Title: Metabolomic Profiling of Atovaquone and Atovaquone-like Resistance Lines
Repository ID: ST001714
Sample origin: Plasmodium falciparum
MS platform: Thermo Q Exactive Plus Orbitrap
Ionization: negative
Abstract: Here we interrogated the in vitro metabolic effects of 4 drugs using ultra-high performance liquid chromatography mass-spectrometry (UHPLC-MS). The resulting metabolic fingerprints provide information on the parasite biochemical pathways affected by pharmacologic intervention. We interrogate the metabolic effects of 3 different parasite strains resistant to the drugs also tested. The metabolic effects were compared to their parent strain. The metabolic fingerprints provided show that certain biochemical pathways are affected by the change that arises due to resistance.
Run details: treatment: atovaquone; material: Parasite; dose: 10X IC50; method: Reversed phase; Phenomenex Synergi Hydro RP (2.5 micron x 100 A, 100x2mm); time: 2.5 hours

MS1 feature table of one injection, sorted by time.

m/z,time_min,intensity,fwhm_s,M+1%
500.334,17.88,1.0e5,7,24
434.303,17.89,4.0e5,7,30
439.318,17.89,3.6e5,6,20
595.444,17.89,1.7e5,5,36
294.132,17.89,1.0e5,19,-
484.339,17.89,1.0e5,18,-
506.360,17.89,9.2e4,6,-
469.292,17.90,4.1e5,8,27
385.271,17.90,2.9e5,15,-
290.158,17.90,1.5e5,10,-
973.548,17.91,9.1e4,8,-
526.386,17.92,1.5e5,16,35
309.151,17.93,2.9e5,11,-
436.319,17.93,2.0e5,11,31
413.267,17.93,1.6e5,9,-
539.334,17.93,1.3e5,11,28
326.070,17.93,1.2e5,6,-
386.255,17.94,4.6e5,15,19
457.328,17.94,4.1e5,9,25
272.150,17.94,3.7e5,6,12
298.943,17.94,2.9e5,5,-
524.371,17.94,2.7e5,16,-
324.122,17.94,2.6e5,9,-
262.121,17.94,1.8e5,10,15
253.192,17.94,1.8e5,10,-
480.344,17.94,1.6e5,7,33
284.104,17.94,1.6e5,9,-
497.323,17.94,1.3e5,10,25
439.282,17.94,1.3e5,15,-
261.171,17.94,1.2e5,13,-
718.397,17.94,1.1e5,5,31
311.123,17.94,9.6e4,8,-
292.154,17.94,9.2e4,10,-
525.355,17.95,4.7e5,12,29
300.182,17.95,2.6e5,15,17
540.365,17.95,2.1e5,9,28
538.349,17.95,1.5e5,8,35
427.282,17.95,9.2e4,9,-
322.133,17.97,1.4e5,15,-
507.269,17.97,8.8e4,5,-
485.323,17.98,5.2e5,6,27
294.171,17.98,2.9e5,8,19
328.177,17.98,1.7e5,12,25
521.323,17.98,1.1e5,6,32
471.308,17.99,6.2e5,7,28
470.324,17.99,3.1e5,13,30
485.340,17.99,2.3e5,8,28
260.150,17.99,1.7e5,14,11
511.339,17.99,1.4e5,17,-
482.360,17.99,1.2e5,10,28
493.329,17.99,1.1e5,24,-
529.348,17.99,9.1e4,10,30
452.266,18.00,4.2e5,6,-
523.339,18.01,3.5e5,12,29
345.281,18.01,2.2e5,8,-
533.394,18.01,2.0e5,8,31
256.228,18.01,1.4e5,7,-
513.427,18.01,9.7e4,9,27
366.263,18.02,2.5e5,8,18
510.391,18.02,1.4e5,15,-
495.344,18.02,1.4e5,17,30
303.193,18.02,1.2e5,9,-
330.177,18.02,1.1e5,16,-
317.208,18.02,1.1e5,8,-
343.261,18.03,2.7e5,8,19
499.449,18.07,1.3e5,6,26
512.371,18.07,1.2e5,9,-
284.224,18.08,4.5e5,9,18
354.265,18.08,1.4e5,7,20
497.360,18.09,1.7e5,11,30
566.454,18.09,1.3e5,16,35
250.158,18.09,1.1e5,5,-
390.285,18.09,1.0e5,8,-
522.355,18.10,2.4e5,6,29
495.417,18.10,1.7e5,6,30
310.239,18.10,1.1e5,6,21
369.276,18.10,1.1e5,11,18
481.310,18.10,8.8e4,6,30
418.264,18.11,2.4e5,5,18
483.345,18.11,2.1e5,4,25
344.979,18.11,1.3e5,5,-
267.172,18.11,1.1e5,10,-
346.186,18.12,5.2e5,5,12
455.350,18.12,3.3e5,4,27
286.239,18.12,3.1e5,20,16
345.189,18.12,2.7e5,5,-
489.295,18.12,2.1e5,7,30
295.203,18.12,2.1e5,8,17
328.286,18.12,1.4e5,7,19
399.287,18.12,1.1e5,5,21
454.282,18.12,1.0e5,5,-
506.360,18.12,1.0e5,7,27
400.271,18.12,9.3e4,5,-
340.286,18.12,8.8e4,7,23
481.329,18.13,3.2e5,5,29
322.164,18.13,3.1e5,5,16
432.279,18.13,1.2e5,4,-
453.334,18.13,9.0e4,7,28
482.324,18.14,1.4e5,5,23
438.287,18.14,1.2e5,6,30
301.177,18.15,4.4e5,7,-
351.266,18.15,3.9e5,7,21
251.132,18.15,2.9e5,7,8
282.948,18.17,1.5e5,6,-
337.287,18.18,1.3e5,7,18
421.308,18.19,2.6e5,6,22
292.153,18.19,2.4e5,8,15
335.170,18.19,2.3e5,7,12
440.303,18.19,1.7e5,7,20
334.173,18.19,1.1e5,7,-
520.376,18.19,1.0e5,6,27
536.371,18.21,2.5e5,8,32
333.219,18.21,1.3e5,6,25
386.328,18.21,9.1e4,7,27
509.324,18.22,2.0e5,7,28
456.297,18.23,2.1e5,6,26
267.208,18.23,2.1e5,7,16
724.414,18.23,1.1e5,4,36
352.177,18.23,9.6e4,6,-
566.334,18.24,1.3e5,5,34
286.166,18.25,4.4e5,12,-
399.203,18.25,2.5e5,6,22
528.355,18.25,1.4e5,5,28
508.376,18.25,8.7e4,26,28
525.355,18.26,4.4e5,8,31
454.329,18.26,2.1e5,7,24
473.323,18.26,1.2e5,7,25
334.179,18.26,1.2e5,8,-
597.413,18.27,1.9e5,5,31
542.381,18.28,2.2e5,5,30
404.227,18.29,1.7e5,8,17
495.308,18.29,9.7e4,9,28
487.351,18.29,9.5e4,4,-
349.196,18.30,1.4e5,7,-
250.181,18.31,1.3e5,9,17
330.193,18.31,1.2e5,35,19
307.155,18.31,1.0e5,6,-
356.281,18.31,9.9e4,7,-
354.193,18.31,9.4e4,7,-
352.213,18.31,9.3e4,16,-
270.244,18.32,2.5e5,36,-
428.313,18.32,2.1e5,10,30
301.213,18.32,1.4e5,17,16
335.211,18.32,1.2e5,8,-
298.275,18.34,3.1e5,7,19
294.244,18.34,1.6e5,7,19
313.120,18.35,1.2e5,8,20
359.292,18.36,3.4e5,9,25
285.182,18.36,1.7e5,7,14
356.208,18.37,3.7e5,9,20
510.392,18.38,1.5e5,16,33
342.193,18.39,9.6e4,27,-
313.214,18.40,4.2e5,8,18
453.370,18.40,2.9e5,7,26
284.151,18.40,2.4e5,7,17
937.242,18.40,2.2e5,13,49
393.349,18.40,1.6e5,7,26
540.366,18.40,1.5e5,15,29
344.208,18.40,8.9e4,39,-
483.308,18.41,8.9e4,9,34
315.265,18.44,5.4e5,7,18
266.176,18.44,4.4e5,14,17
252.197,18.44,3.9e5,7,15
509.360,18.44,3.9e5,14,29
267.208,18.44,2.5e5,7,17
479.350,18.44,2.3e5,7,30
269.140,18.44,1.8e5,7,16
538.386,18.44,1.6e5,15,35
468.117,18.44,1.5e5,13,-
347.211,18.44,1.0e5,8,-
312.182,18.45,4.2e5,25,18
401.339,18.45,4.0e5,11,22
395.292,18.45,2.6e5,14,23
299.198,18.45,1.5e5,8,-
340.305,18.45,1.0e5,13,-
330.248,18.46,9.5e4,15,-
291.172,18.48,1.1e5,7,-
329.245,18.49,5.3e5,12,-
284.187,18.49,5.2e5,11,17
566.454,18.49,3.2e5,9,38
375.279,18.49,3.0e5,8,20
327.229,18.49,2.4e5,7,17
255.172,18.49,1.0e5,11,-
339.302,18.50,4.7e5,12,-
295.203,18.50,4.7e5,12,18
272.187,18.50,4.6e5,15,17
522.355,18.50,3.7e5,5,31
385.308,18.50,1.3e5,14,23
264.161,18.50,1.1e5,9,-
427.354,18.50,8.7e4,26,30
272.151,18.52,1.2e5,6,-
394.976,18.53,2.3e5,6,-
350.234,18.53,1.1e5,7,-
580.434,18.53,9.7e4,12,32
536.371,18.54,4.2e5,6,34
306.192,18.54,4.1e5,7,16
580.470,18.54,3.0e5,6,37
523.376,18.54,2.7e5,7,30
451.318,18.54,1.5e5,9,30
594.449,18.54,1.3e5,5,32
